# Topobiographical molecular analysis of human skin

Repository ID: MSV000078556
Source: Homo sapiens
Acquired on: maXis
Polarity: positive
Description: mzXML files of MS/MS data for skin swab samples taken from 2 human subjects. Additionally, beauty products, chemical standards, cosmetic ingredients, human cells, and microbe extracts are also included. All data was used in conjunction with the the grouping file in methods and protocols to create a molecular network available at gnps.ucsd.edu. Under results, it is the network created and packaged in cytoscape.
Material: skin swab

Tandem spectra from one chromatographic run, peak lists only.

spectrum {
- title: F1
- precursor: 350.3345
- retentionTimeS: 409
No.	mz	rel. int.
1	89.062	2
2	105.026	2
3	107.070	2
4	108.074	2
5	113.130	2
6	127.001	2
7	127.149	3
8	133.036	3
9	133.085	25
10	134.086	3
11	141.164	2
12	147.121	2
13	151.096	100
14	152.097	8
15	183.208	5
16	208.139	2
17	209.143	2
18	217.027	2
19	217.159	2
20	221.133	2
21	227.238	2
22	228.133	2
23	230.153	5
24	271.258	2
25	273.263	2
26	289.264	3
27	311.151	2
28	311.248	2
29	328.683	2
30	330.286	2
31	333.299	31
32	334.302	15
33	335.307	4
34	348.219	2
}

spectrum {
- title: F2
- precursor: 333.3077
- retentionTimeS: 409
No.	mz	rel. int.
1	89.059	5
2	105.028	12
3	106.037	13
4	107.072	17
5	113.134	9
6	127.147	15
7	127.867	7
8	133.085	26
9	148.911	8
10	149.059	100
11	150.061	17
12	151.097	74
13	152.102	7
14	153.101	7
15	189.155	7
16	192.142	7
17	261.108	6
18	271.261	7
19	290.215	10
20	294.305	6
21	297.256	7
22	314.210	9
23	331.212	5
}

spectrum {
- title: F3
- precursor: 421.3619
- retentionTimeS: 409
No.	mz	rel. int.
1	93.067	3
2	111.115	3
3	125.010	3
4	127.149	10
5	128.953	3
6	133.086	44
7	134.088	5
8	157.013	3
9	177.111	16
10	183.213	5
11	185.080	5
12	195.124	12
13	196.011	3
14	213.077	4
15	227.245	3
16	239.148	100
17	240.153	9
18	241.160	3
19	251.078	4
20	255.121	3
21	258.995	3
22	259.154	5
23	271.264	5
24	273.099	4
25	294.129	11
26	312.141	6
27	313.129	4
28	315.289	5
29	329.156	3
30	340.148	3
31	361.225	4
32	365.147	3
33	377.327	5
34	379.360	3
35	384.212	4
36	419.324	3
}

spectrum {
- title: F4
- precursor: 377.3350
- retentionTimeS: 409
No.	mz	rel. int.
1	107.071	2
2	113.130	4
3	125.129	2
4	128.153	1
5	133.086	32
6	133.116	1
7	134.089	3
8	134.884	1
9	135.089	2
10	141.164	1
11	150.063	1
12	151.095	4
13	152.098	1
14	153.020	2
15	157.016	1
16	166.088	1
17	172.011	1
18	172.823	2
19	177.111	11
20	177.155	1
21	178.115	4
22	183.210	3
23	184.213	1
24	192.002	1
25	195.122	100
26	196.125	15
27	197.125	4
28	198.144	2
29	208.119	1
30	224.171	1
31	263.152	1
32	271.261	2
33	287.239	1
34	334.302	2
35	343.235	1
36	361.236	1
}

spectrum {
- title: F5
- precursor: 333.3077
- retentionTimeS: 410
No.	mz	rel. int.
1	89.061	9
2	105.033	31
3	107.071	7
4	113.131	9
5	131.084	6
6	133.086	13
7	140.151	7
8	143.080	8
9	149.060	100
10	150.062	10
11	151.097	98
12	152.100	9
13	153.100	7
14	183.212	8
15	187.148	6
16	188.999	7
17	205.121	7
}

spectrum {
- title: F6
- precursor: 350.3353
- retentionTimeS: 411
No.	mz	rel. int.
1	96.090	4
2	105.032	3
3	107.068	3
4	113.132	4
5	122.101	3
6	125.139	4
7	132.958	3
8	133.086	12
9	134.081	4
10	141.168	4
11	149.988	4
12	151.096	100
13	151.957	3
14	152.100	12
15	153.102	6
16	183.212	7
17	193.119	3
18	294.124	3
19	309.250	3
20	332.233	3
21	333.296	28
22	334.307	7
23	335.305	5
}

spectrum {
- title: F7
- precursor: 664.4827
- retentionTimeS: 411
No.	mz	rel. int.
1	119.077	30
2	121.062	28
3	127.075	28
4	133.084	32
5	163.149	30
6	168.111	28
7	177.107	31
8	184.097	31
9	184.227	32
10	212.134	37
11	235.169	32
12	275.238	31
13	283.263	37
14	296.972	34
15	325.199	70
16	337.094	65
17	348.256	34
18	365.137	100
19	418.161	32
20	435.334	30
21	441.906	37
22	463.262	35
23	506.381	30
24	521.250	31
25	570.329	28
26	587.363	38
27	620.442	28
28	627.410	28
29	643.481	68
30	644.488	28
31	645.412	32
32	660.512	94
33	661.451	35
34	661.513	38
35	662.689	28
36	662.964	31
}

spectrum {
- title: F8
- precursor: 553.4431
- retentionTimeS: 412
No.	mz	rel. int.
1	89.060	10
2	95.048	9
3	107.084	8
4	110.971	10
5	113.145	10
6	133.085	80
7	134.090	9
8	141.164	12
9	175.097	22
10	176.100	9
11	177.113	74
12	178.114	16
13	181.120	9
14	181.200	8
15	183.212	12
16	196.017	9
17	219.124	10
18	221.136	48
19	222.140	10
20	223.150	9
21	227.238	9
22	237.134	9
23	265.165	28
24	271.263	24
25	315.286	36
26	316.292	13
27	327.200	22
28	371.228	100
29	372.232	24
30	373.250	9
31	421.351	10
32	428.273	10
33	476.277	9
34	528.968	10
35	537.993	11
36	542.388	9
}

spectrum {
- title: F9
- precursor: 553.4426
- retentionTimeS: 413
No.	mz	rel. int.
1	89.058	7
2	105.075	6
3	111.077	6
4	115.078	6
5	117.087	14
6	133.086	23
7	143.140	6
8	149.018	7
9	155.106	6
10	177.111	43
11	178.115	6
12	183.210	22
13	191.050	7
14	199.128	7
15	221.141	16
16	221.166	6
17	231.174	6
18	265.162	10
19	271.267	15
20	272.265	9
21	283.177	7
22	297.169	11
23	314.802	7
24	315.291	20
25	327.207	8
26	365.142	6
27	371.228	100
28	372.230	12
29	421.367	10
30	426.255	7
31	455.243	7
32	507.379	7
33	535.508	7
34	551.336	12
35	551.391	17
36	553.435	57
}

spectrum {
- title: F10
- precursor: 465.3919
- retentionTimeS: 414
No.	mz	rel. int.
1	113.132	11
2	117.091	7
3	127.147	6
4	127.991	6
5	133.086	65
6	134.088	6
7	138.991	6
8	148.046	6
9	151.103	6
10	157.101	7
11	173.131	9
12	177.111	60
13	177.171	6
14	178.117	7
15	183.211	25
16	184.214	7
17	195.123	17
18	196.123	6
19	211.128	8
20	212.827	6
21	236.134	6
22	239.150	19
23	265.168	7
24	271.269	8
25	283.132	7
26	283.175	100
27	284.181	25
28	293.207	7
29	306.807	8
30	317.288	6
31	331.176	7
32	371.175	6
33	401.075	6
34	406.742	8
35	417.263	6
36	463.338	7
}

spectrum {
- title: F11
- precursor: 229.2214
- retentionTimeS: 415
No.	mz	rel. int.
1	90.961	30
2	97.065	30
3	103.076	51
4	104.028	24
5	105.033	30
6	107.084	28
7	110.105	29
8	117.091	49
9	119.975	26
10	123.116	24
11	125.097	100
12	126.037	28
13	128.954	30
14	129.971	26
15	131.112	30
16	135.114	76
17	139.054	29
18	139.111	30
19	140.050	34
20	141.962	24
21	148.055	38
22	149.065	31
23	149.137	28
24	153.129	24
25	154.132	26
26	163.941	30
27	167.143	33
28	173.163	28
29	187.167	55
30	189.040	24
31	191.140	60
32	204.137	26
33	208.145	28
34	209.064	29
35	215.026	29
36	217.145	35
}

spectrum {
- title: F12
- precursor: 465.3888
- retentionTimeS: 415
No.	mz	rel. int.
1	111.086	5
2	117.070	6
3	133.085	46
4	134.090	5
5	141.165	6
6	151.096	6
7	155.884	6
8	177.111	16
9	178.117	7
10	183.208	9
11	184.208	6
12	191.030	6
13	195.119	9
14	227.245	5
15	234.158	6
16	239.145	11
17	246.116	7
18	262.987	6
19	265.159	7
20	283.175	100
21	284.178	13
22	285.176	6
23	299.265	6
24	309.173	5
25	338.251	6
26	344.345	6
27	371.290	7
28	377.320	5
29	409.332	6
30	421.355	6
31	421.392	6
32	422.352	5
33	427.356	6
34	429.286	6
35	463.247	5
36	463.295	9
}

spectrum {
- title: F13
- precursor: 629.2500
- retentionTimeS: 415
No.	mz	rel. int.
1	95.086	52
2	103.051	48
3	105.034	90
4	106.036	48
5	111.077	48
6	117.094	52
7	143.059	57
8	151.118	64
9	153.099	62
10	160.033	48
11	164.078	48
12	176.079	52
13	189.139	52
14	199.153	60
15	205.121	55
16	210.957	57
17	217.127	48
18	235.108	50
19	243.124	48
20	247.043	55
21	259.094	48
22	261.108	79
23	265.156	62
24	276.163	60
25	277.185	60
26	281.248	100
27	339.111	62
28	351.224	71
29	370.141	55
30	379.246	57
31	396.813	57
32	435.319	50
33	445.243	52
34	453.263	50
35	466.288	52
36	627.533	69
}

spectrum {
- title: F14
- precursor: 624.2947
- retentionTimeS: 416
No.	mz	rel. int.
1	91.054	9
2	105.034	57
3	113.088	9
4	145.102	20
5	149.060	10
6	157.068	9
7	163.075	100
8	164.078	26
9	204.114	11
10	205.084	8
11	212.902	9
12	215.023	8
13	221.113	12
14	222.119	8
15	234.143	10
16	235.105	8
17	257.177	9
18	278.175	8
19	280.116	8
20	281.225	11
21	294.127	8
22	311.246	13
23	317.206	10
24	320.185	10
25	326.696	9
26	337.105	37
27	338.112	10
28	341.333	11
29	352.215	8
30	355.275	10
31	369.128	15
32	445.364	9
33	590.419	9
34	620.461	9
35	621.459	15
36	622.446	17
}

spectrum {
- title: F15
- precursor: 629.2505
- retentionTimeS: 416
No.	mz	rel. int.
1	107.041	40
2	127.072	29
3	133.084	31
4	135.078	32
5	162.117	29
6	163.074	35
7	164.080	50
8	173.118	37
9	175.141	34
10	201.173	31
11	211.090	37
12	227.059	35
13	236.076	31
14	241.165	32
15	255.239	31
16	261.113	100
17	263.991	34
18	267.161	35
19	311.197	34
20	333.717	40
21	343.287	38
22	379.313	32
23	381.365	34
24	382.349	38
25	385.234	35
26	401.872	34
27	409.131	40
28	410.129	32
29	421.335	32
30	428.363	40
31	429.261	31
32	445.025	32
33	446.372	50
34	462.205	35
35	508.445	38
36	613.438	35
}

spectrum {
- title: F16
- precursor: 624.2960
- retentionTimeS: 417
No.	mz	rel. int.
1	105.035	37
2	106.035	7
3	107.088	8
4	111.123	7
5	123.081	8
6	141.113	7
7	163.074	100
8	164.080	16
9	165.081	13
10	166.134	7
11	185.132	7
12	187.150	11
13	200.013	7
14	215.180	7
15	221.119	30
16	251.179	7
17	255.234	18
18	269.199	7
19	301.211	12
20	337.104	22
21	338.116	7
22	369.132	11
23	381.357	12
24	409.348	14
25	410.354	7
26	427.172	18
27	427.359	27
28	429.187	7
29	445.371	17
30	503.758	7
31	545.281	8
32	570.424	7
33	607.244	8
34	621.324	8
35	621.437	12
36	622.451	9
}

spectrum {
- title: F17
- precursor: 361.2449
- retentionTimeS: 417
No.	mz	rel. int.
1	105.034	41
2	106.037	4
3	107.047	4
4	127.115	5
5	129.053	5
6	163.032	5
7	163.075	100
8	164.078	12
9	209.107	5
10	220.023	4
11	224.067	4
12	233.179	5
13	251.072	4
14	261.104	5
15	279.158	6
16	305.151	5
17	315.078	4
18	318.170	4
19	319.217	4
20	326.280	4
21	359.220	36
}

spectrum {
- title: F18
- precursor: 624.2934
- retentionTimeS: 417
No.	mz	rel. int.
1	105.033	30
2	106.035	4
3	141.115	4
4	145.104	4
5	163.075	100
6	164.076	10
7	165.088	4
8	167.040	5
9	195.128	4
10	201.170	4
11	221.117	29
12	222.124	7
13	239.175	5
14	261.108	4
15	291.148	4
16	311.259	4
17	325.202	11
18	326.287	4
19	337.102	5
20	338.108	8
21	347.266	4
22	369.140	14
23	419.333	5
24	427.352	7
25	428.345	6
26	428.370	6
27	430.362	5
28	435.312	7
29	445.367	7
30	450.330	4
31	457.783	4
32	463.384	4
33	603.325	4
34	620.430	9
35	620.570	6
36	621.444	9
}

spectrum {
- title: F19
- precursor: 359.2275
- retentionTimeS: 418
No.	mz	rel. int.
1	105.034	26
2	105.073	3
3	106.036	7
4	113.022	3
5	125.101	3
6	133.105	2
7	135.039	3
8	141.134	3
9	163.075	100
10	163.149	3
11	164.079	12
12	167.107	3
13	183.106	3
14	213.056	2
15	245.081	2
16	257.129	3
17	257.190	3
18	259.132	2
19	301.253	2
20	319.220	3
21	336.151	3
22	339.195	3
23	340.170	3
24	343.209	3
25	356.287	9
26	357.249	3
27	357.288	6
}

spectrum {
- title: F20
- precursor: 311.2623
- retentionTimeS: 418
No.	mz	rel. int.
1	97.106	63
2	144.177	59
3	153.124	56
4	161.098	51
5	202.074	49
6	228.208	59
7	245.181	51
8	264.240	49
9	275.271	100
10	290.890	51
11	293.177	46
12	309.131	46
13	309.229	46
}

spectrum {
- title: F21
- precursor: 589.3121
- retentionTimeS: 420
No.	mz	rel. int.
1	123.114	35
2	136.129	37
3	142.935	62
4	177.050	29
5	233.085	37
6	239.085	34
7	265.092	29
8	267.163	35
9	279.116	34
10	282.125	61
11	283.131	43
12	285.179	40
13	285.264	30
14	297.114	32
15	299.251	32
16	337.103	82
17	362.291	72
18	365.137	45
19	371.296	56
20	380.303	54
21	421.285	29
22	422.294	29
23	443.261	30
24	469.351	96
25	480.286	30
26	510.336	71
27	511.441	30
28	528.337	30
29	537.366	34
30	546.349	40
31	547.360	35
32	551.356	100
33	569.371	45
34	569.441	32
35	587.345	38
36	587.402	39
}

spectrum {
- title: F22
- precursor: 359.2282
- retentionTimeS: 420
No.	mz	rel. int.
1	91.058	3
2	105.034	44
3	106.040	3
4	121.084	2
5	129.978	2
6	135.043	2
7	162.992	2
8	163.075	100
9	164.079	9
10	165.070	2
11	182.004	2
12	217.142	2
13	219.133	2
14	233.222	2
15	247.234	2
16	248.007	2
17	251.239	3
18	270.924	3
19	275.697	3
20	282.149	3
21	299.220	2
22	314.207	2
23	315.742	2
24	317.203	2
25	317.249	2
26	321.210	2
27	321.292	2
28	339.257	2
29	356.288	4
30	357.231	2
31	357.292	2
}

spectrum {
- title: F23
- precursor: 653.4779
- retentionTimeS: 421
No.	mz	rel. int.
1	102.068	6
2	133.087	8
3	135.103	6
4	183.063	6
5	188.093	5
6	204.049	6
7	221.139	9
8	227.095	6
9	283.002	5
10	289.171	5
11	305.068	5
12	311.288	8
13	318.270	6
14	321.157	5
15	327.225	7
16	333.187	6
17	337.103	100
18	338.113	39
19	339.107	11
20	365.141	11
21	383.149	5
22	399.078	5
23	527.561	6
24	532.858	6
25	551.652	5
26	632.231	6
27	637.425	5
28	639.427	9
29	644.974	8
30	647.435	6
31	650.905	5
32	651.214	5
33	651.418	6
}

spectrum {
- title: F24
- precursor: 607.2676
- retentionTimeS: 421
No.	mz	rel. int.
1	105.032	45
2	106.037	7
3	106.070	7
4	111.121	8
5	163.076	100
6	164.076	17
7	165.084	10
8	183.100	8
9	192.978	7
10	196.012	7
11	199.151	9
12	221.120	14
13	222.112	9
14	235.246	7
15	248.088	7
16	252.840	7
17	263.100	7
18	263.207	10
19	285.170	7
20	290.161	11
21	297.987	8
22	307.152	7
23	315.166	7
24	365.128	10
25	366.137	26
26	388.261	7
27	411.145	7
28	427.340	9
29	429.175	8
30	429.364	8
31	435.044	7
32	508.186	9
33	509.415	8
34	526.419	8
35	531.379	16
36	565.340	8
}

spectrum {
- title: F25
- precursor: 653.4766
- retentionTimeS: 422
No.	mz	rel. int.
1	131.066	6
2	133.085	10
3	134.090	4
4	145.102	4
5	177.113	4
6	187.091	4
7	217.186	4
8	240.110	4
9	243.093	4
10	290.131	4
11	302.140	4
12	311.252	4
13	311.296	4
14	312.282	4
15	317.182	4
16	321.231	4
17	333.118	4
18	337.105	100
19	338.109	23
20	339.113	7
21	365.135	26
22	367.136	4
23	403.248	5
24	416.309	4
25	457.281	4
26	471.792	5
27	601.461	4
28	608.887	4
29	639.430	4
30	644.941	8
31	645.961	6
32	646.459	5
33	647.412	4
34	651.387	4
35	651.438	5
36	651.948	4
}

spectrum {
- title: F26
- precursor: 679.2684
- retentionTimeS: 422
No.	mz	rel. int.
1	101.058	5
2	105.036	7
3	109.062	6
4	119.084	7
5	163.078	6
6	188.150	7
7	231.047	6
8	262.163	7
9	275.813	7
10	289.214	6
11	313.189	5
12	329.040	7
13	337.104	62
14	338.110	32
15	340.214	7
16	359.014	5
17	364.679	7
18	365.137	100
19	366.138	36
20	367.155	7
21	371.156	6
22	388.280	5
23	411.774	5
24	439.330	6
25	471.360	8
26	515.830	6
27	529.320	7
28	557.399	6
29	558.402	6
30	600.730	7
31	627.430	6
32	641.491	4
33	660.549	6
34	668.370	6
35	677.485	7
36	677.624	5
}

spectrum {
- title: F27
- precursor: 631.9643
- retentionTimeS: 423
No.	mz	rel. int.
1	102.068	6
2	105.075	6
3	141.113	6
4	149.139	6
5	177.114	10
6	178.991	5
7	191.107	6
8	220.176	5
9	233.079	6
10	244.154	6
11	261.109	47
12	280.019	6
13	287.086	9
14	314.161	6
15	318.181	5
16	330.311	6
17	337.108	10
18	371.780	6
19	385.162	8
20	399.285	5
21	409.124	40
22	410.127	12
23	422.229	6
24	444.681	6
25	486.463	6
26	502.277	6
27	507.193	11
28	508.198	12
29	524.824	5
30	525.330	6
31	553.445	9
32	623.427	9
33	623.884	5
34	628.825	5
35	629.235	100
36	630.239	77
}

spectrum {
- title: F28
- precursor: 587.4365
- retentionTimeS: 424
No.	mz	rel. int.
1	102.068	27
2	114.065	31
3	124.084	27
4	139.113	27
5	144.076	27
6	177.113	45
7	215.133	30
8	223.145	28
9	256.267	52
10	303.299	27
11	327.110	29
12	333.183	55
13	365.138	33
14	377.202	45
15	379.333	27
16	381.194	30
17	410.431	29
18	411.362	34
19	439.234	28
20	463.279	47
21	480.791	31
22	501.355	38
23	528.095	29
24	540.213	29
25	578.349	34
26	578.913	100
27	579.409	94
28	579.914	45
29	581.390	57
30	581.878	58
31	583.727	30
32	585.077	38
33	585.361	28
}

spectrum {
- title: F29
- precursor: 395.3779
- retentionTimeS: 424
No.	mz	rel. int.
1	91.055	12
2	95.085	16
3	105.067	11
4	107.069	17
5	116.060	23
6	121.112	12
7	126.990	11
8	131.088	15
9	133.087	34
10	143.080	12
11	145.100	33
12	145.126	11
13	146.110	12
14	147.119	11
15	151.096	14
16	151.149	16
17	157.100	20
18	159.117	20
19	173.133	12
20	177.113	18
21	183.215	17
22	195.124	100
23	199.152	16
24	200.154	11
25	209.120	12
26	213.166	18
27	221.157	12
28	247.241	17
29	255.215	17
30	257.078	12
31	260.000	13
32	290.293	12
33	377.327	45
34	378.331	38
35	381.699	12
36	393.295	15
}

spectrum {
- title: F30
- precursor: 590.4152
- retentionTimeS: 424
No.	mz	rel. int.
1	122.066	5
2	133.086	15
3	134.088	5
4	135.099	5
5	155.101	14
6	164.103	5
7	199.097	5
8	277.155	5
9	277.215	5
10	285.280	7
11	333.186	5
12	337.102	12
13	457.319	5
14	516.363	5
15	569.788	6
16	578.911	11
17	578.966	5
18	579.409	14
19	579.915	11
20	581.380	13
21	581.889	7
22	586.940	5
23	587.350	8
24	587.421	100
25	587.926	86
26	588.427	30
}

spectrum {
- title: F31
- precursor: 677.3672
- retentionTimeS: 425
No.	mz	rel. int.
1	106.035	5
2	155.140	4
3	157.058	4
4	163.078	5
5	168.101	5
6	171.094	4
7	179.111	5
8	192.098	5
9	215.224	5
10	233.073	4
11	239.089	4
12	243.100	4
13	250.134	8
14	265.139	5
15	315.117	4
16	336.005	5
17	337.101	58
18	338.106	13
19	339.239	5
20	365.135	100
21	366.137	20
22	367.155	5
23	367.274	4
24	387.262	4
25	407.327	4
26	503.334	5
27	515.387	4
28	557.401	14
29	558.407	9
30	587.427	5
31	597.447	4
32	651.945	5
33	673.516	5
34	674.468	4
35	674.514	7
36	675.472	4
}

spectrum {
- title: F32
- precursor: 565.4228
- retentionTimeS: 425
No.	mz	rel. int.
1	102.068	7
2	133.085	27
3	135.110	9
4	177.110	11
5	221.137	14
6	285.214	9
7	305.749	13
8	325.210	13
9	328.287	8
10	333.189	16
11	350.273	8
12	365.133	7
13	371.791	8
14	377.226	12
15	393.791	11
16	461.269	11
17	511.225	8
18	514.868	10
19	516.336	8
20	556.896	100
21	557.398	51
22	557.898	32
23	558.404	7
24	558.889	15
25	559.373	37
26	559.880	14
27	562.851	9
28	563.352	7
}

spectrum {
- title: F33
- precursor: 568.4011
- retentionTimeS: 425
No.	mz	rel. int.
1	102.070	8
2	133.084	19
3	141.111	10
4	144.078	7
5	177.114	17
6	178.111	12
7	239.135	8
8	306.152	7
9	319.246	8
10	320.192	8
11	371.270	8
12	377.220	10
13	419.781	8
14	428.306	7
15	461.262	12
16	548.395	10
17	553.741	7
18	556.525	7
19	556.900	52
20	557.402	28
21	557.900	16
22	558.895	7
23	559.371	15
24	559.887	9
25	560.374	16
26	565.407	79
27	565.911	100
28	566.412	45
}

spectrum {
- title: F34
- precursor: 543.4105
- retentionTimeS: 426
No.	mz	rel. int.
1	99.117	7
2	124.080	12
3	133.087	27
4	177.114	12
5	221.133	7
6	238.766	7
7	261.107	11
8	274.174	7
9	276.154	7
10	285.280	7
11	317.724	8
12	330.242	7
13	333.186	14
14	350.166	7
15	417.356	7
16	436.767	20
17	469.863	7
18	487.326	7
19	501.342	12
20	519.001	7
21	523.332	9
22	526.883	10
23	534.038	7
24	534.885	100
25	535.385	46
26	535.883	22
27	537.362	37
28	537.862	29
}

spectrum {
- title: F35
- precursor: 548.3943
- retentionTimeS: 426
No.	mz	rel. int.
1	133.086	5
2	166.089	4
3	177.115	7
4	195.147	4
5	243.148	4
6	268.113	4
7	276.148	7
8	285.276	5
9	333.185	10
10	363.257	5
11	377.213	10
12	399.265	5
13	439.246	4
14	440.252	5
15	441.287	5
16	524.327	4
17	536.882	4
18	536.941	5
19	537.356	25
20	537.852	19
21	538.362	8
22	545.340	10
23	545.399	8
24	545.875	100
25	546.013	4
26	546.377	74
27	546.881	28
}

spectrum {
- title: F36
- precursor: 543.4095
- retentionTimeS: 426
No.	mz	rel. int.
1	102.071	11
2	133.085	30
3	144.076	7
4	177.111	9
5	178.118	9
6	221.143	10
7	243.153	10
8	285.269	11
9	327.753	7
10	328.759	8
11	337.100	9
12	349.760	12
13	377.217	8
14	436.771	10
15	437.294	9
16	494.851	9
17	497.318	11
18	534.885	100
19	535.385	85
20	535.881	34
21	537.366	44
22	537.867	29
23	538.868	10
24	541.448	10
25	541.861	10
}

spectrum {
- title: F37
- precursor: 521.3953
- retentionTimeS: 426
No.	mz	rel. int.
1	102.070	7
2	133.085	28
3	177.110	7
4	210.120	6
5	232.127	5
6	234.143	6
7	243.115	8
8	273.190	5
9	285.276	6
10	329.302	12
11	353.209	6
12	374.280	5
13	406.243	7
14	414.754	13
15	415.235	5
16	417.244	6
17	417.274	5
18	417.733	9
19	421.246	8
20	475.327	8
21	481.127	6
22	509.980	6
23	512.871	100
24	513.367	52
25	513.869	11
26	514.370	9
27	515.345	27
28	515.853	16
29	519.331	8
}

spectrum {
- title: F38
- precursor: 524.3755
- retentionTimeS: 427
No.	mz	rel. int.
1	89.058	6
2	133.087	19
3	155.101	7
4	161.136	7
5	177.113	7
6	193.122	7
7	221.135	9
8	276.155	11
9	285.281	12
10	298.165	7
11	333.187	7
12	377.216	7
13	383.741	7
14	406.241	9
15	415.768	10
16	465.306	8
17	469.355	8
18	504.356	9
19	512.868	55
20	513.372	50
21	513.870	38
22	515.345	52
23	515.847	34
24	516.349	17
25	516.854	14
26	521.385	100
27	521.886	97
28	522.388	32
}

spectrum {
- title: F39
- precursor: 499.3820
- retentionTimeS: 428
No.	mz	rel. int.
1	133.086	8
2	144.079	6
3	177.111	6
4	230.150	4
5	254.141	4
6	261.109	8
7	265.163	5
8	320.177	8
9	327.760	6
10	329.305	5
11	333.179	6
12	377.215	4
13	384.236	5
14	392.747	9
15	395.231	11
16	421.196	6
17	421.244	5
18	482.841	8
19	490.857	100
20	491.358	54
21	491.861	8
22	492.360	10
23	493.340	31
24	493.400	5
25	493.837	18
26	494.339	8
27	497.357	9
}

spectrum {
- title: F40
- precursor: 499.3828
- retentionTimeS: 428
No.	mz	rel. int.
1	127.146	3
2	133.086	12
3	134.089	4
4	155.178	3
5	177.111	6
6	197.221	3
7	221.139	10
8	254.138	5
9	265.162	3
10	276.156	5
11	295.694	3
12	327.762	7
13	371.784	4
14	374.261	3
15	384.231	10
16	391.343	3
17	392.750	9
18	395.229	4
19	421.196	4
20	482.345	8
21	482.846	3
22	490.858	100
23	491.358	77
24	491.860	27
25	492.366	7
26	493.335	44
27	493.838	19
28	494.335	6
29	496.365	3
30	497.354	6
}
